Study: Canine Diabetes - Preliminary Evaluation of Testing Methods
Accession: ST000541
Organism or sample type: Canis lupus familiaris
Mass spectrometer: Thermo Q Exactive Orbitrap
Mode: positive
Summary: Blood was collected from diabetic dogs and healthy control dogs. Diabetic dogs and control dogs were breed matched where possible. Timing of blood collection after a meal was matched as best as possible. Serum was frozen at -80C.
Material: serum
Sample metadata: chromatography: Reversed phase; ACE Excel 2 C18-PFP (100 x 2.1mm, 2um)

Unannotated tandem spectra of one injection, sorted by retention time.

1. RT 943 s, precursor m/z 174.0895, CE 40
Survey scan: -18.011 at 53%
BEGIN PEAKS
81.0595 (74%)
92.9037 (94%)
134.0714 (80%)
151.9404 (100%)
END PEAKS

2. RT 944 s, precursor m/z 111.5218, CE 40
BEGIN PEAKS
62.9832 (6%)
88.0042 (55%)
89.0022 (13%)
97.0094 (100%)
98.0075 (55%)
106.0150 (14%)
107.0125 (7%)
END PEAKS

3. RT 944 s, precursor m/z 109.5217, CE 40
BEGIN PEAKS
65.9927 (7%)
69.0451 (9%)
71.9405 (9%)
74.9977 (26%)
77.9992 (3%)
84.0030 (20%)
87.0040 (100%)
96.0092 (34%)
98.0139 (11%)
END PEAKS

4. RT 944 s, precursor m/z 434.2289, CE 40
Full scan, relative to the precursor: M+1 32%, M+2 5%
BEGIN PEAKS
55.0546 (5%)
59.0315 (27%)
61.0108 (27%)
62.9900 (7%)
69.0701 (4%)
71.0730 (4%)
73.0469 (9%)
75.0262 (25%)
77.0055 (5%)
77.0417 (100%)
79.0210 (30%)
81.0003 (4%)
86.0965 (15%)
91.0575 (59%)
93.0367 (62%)
95.0160 (10%)
100.0576 (8%)
105.0730 (12%)
114.0732 (4%)
116.0527 (3%)
119.0883 (5%)
124.9998 (6%)
140.9840 (4%)
184.0726 (5%)
411.2132 (22%)
412.2165 (4%)
434.2316 (5%)
END PEAKS

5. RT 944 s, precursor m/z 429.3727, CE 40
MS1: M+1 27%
BEGIN PEAKS
57.0700 (65%)
86.0964 (100%)
119.0188 (47%)
165.0910 (76%)
242.2691 (49%)
END PEAKS

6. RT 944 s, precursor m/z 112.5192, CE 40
BEGIN PEAKS
83.0602 (14%)
89.0020 (47%)
90.0008 (7%)
98.0072 (100%)
99.0061 (11%)
107.0125 (12%)
END PEAKS

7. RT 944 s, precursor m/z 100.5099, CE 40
BEGIN PEAKS
59.0607 (24%)
60.0447 (100%)
END PEAKS

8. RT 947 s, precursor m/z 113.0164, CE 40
BEGIN PEAKS
54.0528 (9%)
82.8881 (9%)
89.0016 (46%)
90.0006 (15%)
98.0074 (100%)
99.0060 (23%)
107.0124 (18%)
END PEAKS

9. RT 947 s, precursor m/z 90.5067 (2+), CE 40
BEGIN PEAKS
50.1700 (85%)
54.2264 (100%)
55.5363 (89%)
68.5335 (97%)
71.3721 (94%)
78.2468 (77%)
80.1323 (88%)
94.7095 (90%)
99.5310 (92%)
100.7589 (91%)
END PEAKS

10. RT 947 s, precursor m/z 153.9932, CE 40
BEGIN PEAKS
79.9967 (4%)
89.0020 (74%)
90.0008 (18%)
98.0072 (100%)
99.0060 (26%)
100.0059 (3%)
101.0111 (7%)
107.0123 (11%)
108.0115 (4%)
112.0180 (12%)
117.9594 (27%)
118.9674 (8%)
119.9572 (5%)
120.9650 (3%)
135.9701 (16%)
137.9680 (4%)
140.9753 (6%)
END PEAKS

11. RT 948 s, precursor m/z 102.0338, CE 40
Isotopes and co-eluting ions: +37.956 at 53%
BEGIN PEAKS
59.0606 (26%)
60.0447 (100%)
61.0397 (7%)
61.0479 (5%)
END PEAKS

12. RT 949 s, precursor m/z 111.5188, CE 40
BEGIN PEAKS
88.0043 (67%)
89.0021 (24%)
97.0095 (100%)
98.0073 (48%)
106.0151 (8%)
END PEAKS

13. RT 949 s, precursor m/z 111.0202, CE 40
BEGIN PEAKS
87.0040 (7%)
88.0043 (72%)
89.0015 (8%)
97.0095 (100%)
98.0072 (25%)
106.0146 (10%)
END PEAKS

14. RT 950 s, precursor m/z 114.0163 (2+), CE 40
BEGIN PEAKS
50.1829 (6%)
54.0341 (8%)
60.7143 (7%)
62.7270 (7%)
71.0291 (50%)
71.0608 (8%)
74.0599 (17%)
82.5364 (7%)
83.0604 (62%)
84.0637 (6%)
90.0006 (38%)
91.0007 (41%)
99.0058 (100%)
100.0057 (57%)
117.8951 (7%)
119.9562 (18%)
120.9654 (8%)
121.9662 (9%)
123.9644 (10%)
137.9675 (10%)
195.9398 (10%)
END PEAKS

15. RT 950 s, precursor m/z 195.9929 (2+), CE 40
BEGIN PEAKS
51.9404 (17%)
55.0482 (12%)
68.9429 (28%)
70.6713 (10%)
85.9449 (19%)
91.9974 (13%)
95.0491 (25%)
102.9479 (57%)
103.3706 (13%)
103.9561 (19%)
119.7295 (13%)
125.9638 (53%)
126.9715 (19%)
143.9754 (22%)
155.9746 (100%)
167.9721 (19%)
178.9903 (25%)
363.7757 (14%)
END PEAKS

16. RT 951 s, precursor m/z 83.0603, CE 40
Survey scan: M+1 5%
BEGIN PEAKS
56.0498 (50%)
83.0605 (100%)
END PEAKS

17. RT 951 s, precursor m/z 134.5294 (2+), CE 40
BEGIN PEAKS
78.4926 (3%)
90.0008 (57%)
91.0006 (28%)
99.0060 (100%)
99.5084 (8%)
100.0058 (48%)
101.5086 (23%)
102.0104 (4%)
102.5083 (13%)
108.0112 (13%)
109.0110 (8%)
110.5137 (14%)
111.5136 (7%)
113.0167 (3%)
119.9571 (18%)
120.9655 (9%)
121.9571 (9%)
122.9646 (4%)
137.9675 (16%)
139.9669 (9%)
142.9725 (5%)
END PEAKS

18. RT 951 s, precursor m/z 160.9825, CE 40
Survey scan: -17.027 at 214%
BEGIN PEAKS
107.9206 (67%)
120.0553 (100%)
END PEAKS

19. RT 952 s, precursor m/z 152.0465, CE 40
BEGIN PEAKS
78.9987 (5%)
88.0041 (79%)
89.0020 (21%)
97.0096 (100%)
98.0072 (24%)
100.0140 (4%)
106.0146 (10%)
111.0202 (14%)
112.0179 (4%)
115.9638 (25%)
116.9719 (10%)
117.9593 (5%)
133.9744 (16%)
135.9696 (4%)
138.9799 (5%)
END PEAKS

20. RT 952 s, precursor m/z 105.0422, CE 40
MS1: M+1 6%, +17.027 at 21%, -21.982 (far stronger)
BEGIN PEAKS
58.0653 (15%)
60.0811 (12%)
64.0158 (88%)
105.0449 (100%)
END PEAKS

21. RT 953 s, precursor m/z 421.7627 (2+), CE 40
BEGIN PEAKS
67.0543 (5%)
71.0728 (13%)
71.0857 (4%)
81.0701 (6%)
86.0964 (100%)
95.0853 (6%)
98.9841 (5%)
102.0916 (3%)
105.6620 (3%)
116.9844 (5%)
124.9999 (29%)
131.0001 (17%)
140.9841 (16%)
143.0005 (7%)
155.0002 (7%)
157.0159 (5%)
161.0104 (3%)
163.0041 (3%)
163.0154 (22%)
169.0154 (12%)
174.9894 (7%)
181.0273 (3%)
184.0731 (23%)
185.0105 (5%)
189.0045 (27%)
190.0082 (4%)
191.9852 (3%)
203.0209 (5%)
323.5562 (4%)
335.1632 (4%)
337.1671 (15%)
410.2169 (3%)
447.2878 (5%)
506.3613 (64%)
507.3633 (25%)
564.8816 (3%)
END PEAKS

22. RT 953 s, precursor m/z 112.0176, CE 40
BEGIN PEAKS
88.0041 (54%)
89.0018 (18%)
97.0095 (80%)
98.0072 (100%)
99.0060 (14%)
END PEAKS

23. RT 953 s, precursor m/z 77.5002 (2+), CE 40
BEGIN PEAKS
55.6678 (19%)
58.2772 (21%)
60.0447 (100%)
64.6286 (19%)
81.7713 (20%)
END PEAKS

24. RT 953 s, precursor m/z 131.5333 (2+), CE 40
BEGIN PEAKS
78.9987 (3%)
88.0041 (56%)
89.0018 (13%)
97.0096 (100%)
97.5113 (5%)
98.0069 (25%)
99.5121 (22%)
100.5101 (6%)
106.0147 (14%)
107.0124 (4%)
108.5175 (13%)
109.5151 (3%)
115.9638 (20%)
116.9719 (9%)
117.9594 (5%)
133.9745 (14%)
135.9698 (3%)
138.9798 (4%)
END PEAKS

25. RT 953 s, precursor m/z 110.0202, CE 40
BEGIN PEAKS
74.9976 (15%)
87.0038 (58%)
88.0040 (100%)
96.0094 (8%)
97.0095 (85%)
106.0147 (8%)
END PEAKS

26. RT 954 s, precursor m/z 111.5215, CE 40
BEGIN PEAKS
88.0042 (74%)
89.0021 (37%)
97.0096 (100%)
98.0070 (49%)
106.0154 (6%)
107.0125 (9%)
END PEAKS

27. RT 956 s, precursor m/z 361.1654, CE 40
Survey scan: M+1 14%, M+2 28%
BEGIN PEAKS
56.0853 (11%)
106.9466 (14%)
116.9849 (22%)
131.0002 (75%)
134.9942 (13%)
140.9839 (100%)
142.9992 (15%)
149.0114 (19%)
154.9998 (55%)
166.9998 (29%)
169.0162 (22%)
174.9911 (18%)
201.0056 (20%)
END PEAKS

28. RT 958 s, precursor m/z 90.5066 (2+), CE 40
BEGIN PEAKS
54.6974 (83%)
57.4239 (80%)
59.2522 (100%)
59.5599 (87%)
67.6074 (89%)
124.0828 (82%)
END PEAKS

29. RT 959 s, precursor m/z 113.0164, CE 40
BEGIN PEAKS
83.0602 (11%)
89.0021 (56%)
90.0008 (9%)
98.0071 (100%)
END PEAKS

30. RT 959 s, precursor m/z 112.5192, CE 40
BEGIN PEAKS
83.0605 (17%)
89.0017 (66%)
92.8884 (7%)
98.0073 (100%)
99.0056 (27%)
107.0129 (7%)
END PEAKS
